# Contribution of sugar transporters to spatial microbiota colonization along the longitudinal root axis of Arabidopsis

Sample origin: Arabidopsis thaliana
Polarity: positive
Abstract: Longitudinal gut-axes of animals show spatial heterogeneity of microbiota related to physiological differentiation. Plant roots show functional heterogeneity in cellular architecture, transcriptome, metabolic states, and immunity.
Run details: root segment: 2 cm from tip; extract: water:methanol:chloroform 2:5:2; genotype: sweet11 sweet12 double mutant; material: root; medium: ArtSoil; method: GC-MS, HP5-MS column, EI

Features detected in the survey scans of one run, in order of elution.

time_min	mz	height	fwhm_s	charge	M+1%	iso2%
10.33	257.0	2.4e3	2	1	24	13
10.33	129.0	2.7e3	2	-	-	-
10.33	185.0	1.9e3	2	-	-	-
10.36	350.1	1.4e3	1	-	-	-
10.39	129.0	3.5e3	2	-	-	-
10.39	132.0	1.7e3	2	-	-	-
10.39	185.1	1.5e3	2	-	-	-
10.39	70.1	3.1e3	2	-	-	-
10.39	130.0	5.9e3	2	-	-	-
10.40	143.0	1.5e3	3	-	-	-
10.40	227.1	5.9e3	2	-	-	-
10.40	228.1	3.6e3	2	1	26	12
10.40	201.0	1.7e3	1	-	-	-
10.40	146.1	1.4e3	2	-	-	-
10.40	199.0	1.8e3	2	-	-	-
10.44	257.1	4.1e3	1	-	-	-
10.45	142.0	3.3e3	2	-	-	-
10.46	248.0	1.7e3	2	-	-	-
10.47	258.0	1.9e3	3	-	-	-
10.51	118.0	1.7e3	2	-	-	-
10.51	156.0	1.4e3	3	-	-	-
10.52	229.2	1.3e4	2	1	21	10
10.52	117.0	1.1e4	2	-	-	-
10.52	132.0	4.7e3	2	-	-	-
10.52	129.0	4.0e3	2	-	-	-
10.52	145.0	1.8e3	2	-	-	-
10.52	201.0	1.7e3	2	-	-	-
10.52	185.0	1.4e3	3	-	-	-
10.52	146.1	2.1e3	2	-	-	-
10.52	187.0	1.6e3	2	-	-	-
10.52	143.0	1.5e3	3	-	-	-
10.52	326.9	1.4e3	2	1	32	-
10.54	142.0	3.0e3	2	-	-	-
10.54	218.1	3.5e3	2	-	-	-
10.55	71.0	1.8e3	3	-	-	-
10.56	115.0	2.1e3	3	-	-	-
10.57	70.0	2.1e3	2	-	-	-
10.57	82.0	1.8e3	2	-	-	-
10.57	195.0	1.8e3	1	-	-	-
10.58	224.0	9.5e3	1	1	19	5
10.58	283.2	6.3e3	1	1	27	10
10.58	337.1	3.0e3	2	-	-	-
10.58	352.1	2.6e3	1	1	27	12
10.58	83.0	1.7e3	2	-	-	-
10.58	282.0	1.4e3	2	-	-	-
10.58	157.1	4.8e3	2	1	17	-
10.58	129.1	6.3e3	2	-	-	-
10.58	111.0	2.0e3	2	-	-	-
10.60	209.0	2.1e3	2	1	24	-
10.61	128.0	1.6e3	3	-	-	-
10.63	146.0	2.1e3	2	-	-	-
10.64	97.0	1.6e3	2	-	-	-
10.64	350.2	5.1e3	1	1	37	18
10.68	326.9	1.4e3	3	-	-	-
10.70	141.0	1.9e3	2	-	-	-
10.71	257.0	1.7e3	2	-	-	-
10.72	261.0	1.8e3	2	1	21	-
10.72	270.0	1.4e3	1	-	-	-
10.72	255.1	8.6e3	2	1	23	-
10.72	281.0	3.2e3	5	-	-	-
10.72	71.1	2.9e3	2	-	-	-
10.72	110.0	1.8e3	2	-	-	-
10.72	258.0	1.4e3	2	-	-	-
10.73	72.0	2.9e3	2	-	-	-
10.77	103.0	4.3e3	2	-	-	-
10.77	173.0	2.3e3	2	1	21	21
10.78	139.0	5.5e3	1	1	15	-
10.78	281.0	2.8e3	2	-	-	-
10.78	257.0	1.8e3	1	1	23	-
10.78	326.9	1.8e3	2	-	-	-
10.78	172.0	1.6e3	2	-	-	-
10.78	229.1	4.8e3	2	1	26	-
10.78	100.0	2.4e3	2	-	-	-
10.78	115.0	2.1e3	2	-	-	-
10.78	189.0	2.0e3	2	-	-	-
10.78	221.0	1.8e3	2	-	-	-
10.79	179.0	1.9e3	3	-	-	-
10.80	247.0	1.4e3	1	-	-	-
10.82	142.0	4.3e3	2	-	-	-
10.82	283.1	3.2e3	2	1	25	-
10.82	71.0	1.4e3	4	-	-	-
10.82	206.0	3.9e3	2	-	-	-
10.82	337.1	2.1e3	2	1	32	17
10.82	244.0	1.7e3	2	-	-	-
10.83	101.0	2.3e3	2	-	-	-
10.83	352.1	2.2e3	1	1	26	-
10.83	100.0	7.7e3	2	-	-	-
10.83	243.0	4.9e3	2	-	-	-
10.86	188.0	1.4e3	2	-	-	-
10.87	97.0	2.1e3	3	-	-	-
10.87	262.1	2.0e3	2	-	-	-
10.87	173.0	1.8e3	2	-	-	-
10.87	199.0	1.7e3	4	-	-	-
10.87	172.0	1.6e3	2	-	-	-
10.88	262.0	2.0e3	2	-	-	-
10.89	155.9	1.9e3	3	-	-	-
10.89	384.0	5.6e3	2	-	-	-
10.89	285.0	3.4e3	2	1	19	-
10.89	487.1	2.9e3	2	-	-	-
10.89	294.9	2.1e3	2	-	-	-
10.89	87.0	2.0e3	4	-	-	-
10.89	338.9	1.4e3	2	-	-	-
10.90	383.0	1.2e4	2	-	-	-
10.90	401.0	1.1e4	2	1	25	12
10.90	385.0	8.7e3	2	1	39	23
10.90	248.9	5.7e3	2	1	25	-
10.90	250.9	4.9e3	2	1	24	-
10.90	419.0	3.4e3	2	1	25	-
10.90	330.9	2.1e3	2	1	27	-
10.90	323.0	1.7e3	2	-	-	-
10.90	488.1	1.7e3	2	-	-	-
10.90	368.9	1.7e3	2	-	-	-
10.90	312.9	1.6e3	2	-	-	-
10.90	253.0	3.0e3	5	1	30	-
10.90	310.9	1.9e3	2	-	-	-
10.90	296.9	1.9e3	2	-	-	-
10.90	268.0	1.6e3	4	-	-	-
10.90	271.0	7.4e3	2	1	26	11
10.91	98.0	1.9e3	2	-	-	-
10.92	113.0	1.6e3	4	-	-	-
10.92	158.9	1.5e3	2	-	-	-
10.92	71.1	5.4e3	2	-	-	-
10.92	85.0	4.0e3	3	-	-	-
10.92	151.0	3.7e3	2	-	-	-
10.92	61.0	3.5e3	2	-	-	-
10.92	231.0	1.6e3	2	-	-	-
10.93	305.1	1.1e4	2	-	-	-
10.93	129.0	7.8e3	2	-	-	-
10.93	116.0	7.7e3	2	-	-	-
10.93	203.0	7.4e3	2	-	-	-
10.93	204.0	5.0e3	2	-	-	-
10.93	115.0	4.8e3	2	-	-	-
10.93	205.0	4.2e3	4	-	-	-
10.93	260.0	4.2e3	2	-	-	-
10.93	99.0	3.9e3	2	-	-	-
10.93	291.1	3.0e3	1	1	27	-
10.93	161.0	2.0e3	2	-	-	-
10.93	259.0	1.7e3	2	-	-	-
10.93	103.9	1.7e3	2	-	-	-
10.93	89.0	1.6e3	2	-	-	-
10.93	261.0	1.4e3	1	-	-	-
10.93	163.1	6.8e3	2	1	19	12
10.93	132.0	4.4e3	2	-	-	-
10.93	105.0	3.0e3	2	-	-	-
10.93	70.0	2.7e3	3	-	-	-
10.93	157.0	1.9e3	3	-	-	-
10.93	293.0	1.5e3	2	-	-	-
10.93	350.1	2.2e3	2	1	36	-
10.93	155.0	1.7e3	4	-	-	-
10.94	84.0	2.9e3	3	-	-	-
10.96	243.0	2.6e3	1	-	-	-
10.99	97.1	5.5e3	3	-	-	-
10.99	99.1	4.3e3	4	-	-	-
10.99	109.0	2.8e3	1	-	-	-
10.99	67.0	2.3e3	4	-	-	-
10.99	81.0	1.9e3	3	-	-	-
10.99	95.0	1.6e3	4	-	-	-
11.00	123.1	2.8e3	4	-	-	-
11.00	179.1	1.6e3	2	-	-	-
11.02	88.0	3.1e3	2	-	-	-
11.02	86.0	2.4e3	3	-	-	-
11.02	200.0	2.0e3	2	-	-	-
11.02	89.0	2.0e3	2	-	-	-
11.02	102.0	1.5e3	3	-	-	-
11.03	103.0	8.5e3	2	1	15	-
11.03	161.1	8.4e3	2	1	18	13
11.03	66.0	4.5e3	2	-	-	-
11.03	128.0	3.9e3	2	-	-	-
11.03	145.0	2.4e3	2	-	-	-
11.03	87.0	2.0e3	2	-	-	-
11.03	201.0	1.5e3	2	-	-	-
11.03	101.0	6.5e3	2	-	-	-
11.03	115.1	5.7e3	2	-	-	-
11.03	100.0	5.0e3	2	-	-	-
11.03	129.0	5.0e3	2	-	-	-
11.03	146.0	3.8e3	2	-	-	-
11.03	217.1	3.5e3	2	-	-	-
11.03	72.1	2.8e3	3	-	-	-
11.03	61.0	2.2e3	2	-	-	-
11.03	275.1	1.0e4	2	1	23	9
11.03	172.1	8.2e3	2	-	-	-
11.03	243.1	5.7e3	2	1	28	17
11.03	185.0	5.7e3	2	1	16	10
11.03	159.1	5.5e3	2	-	-	-
11.03	83.0	5.2e3	2	-	-	-
11.03	133.0	3.9e3	3	-	-	-
11.03	142.0	3.1e3	1	-	-	-
11.03	204.1	2.8e3	2	-	-	-
11.03	143.0	2.8e3	1	-	-	-
11.03	132.0	1.7e3	3	-	-	-
11.04	173.0	1.8e3	2	-	-	-
11.04	157.0	1.8e3	2	-	-	-
11.04	158.0	1.4e3	2	-	-	-
11.05	227.1	1.9e3	3	-	-	-
11.06	221.1	1.1e4	2	1	24	15
11.06	517.2	2.6e3	2	-	-	-
11.06	341.0	5.5e3	2	1	29	29
11.06	355.1	3.3e3	2	-	-	-
11.06	324.9	1.7e3	2	-	-	-
11.06	266.9	1.5e3	2	-	-	-
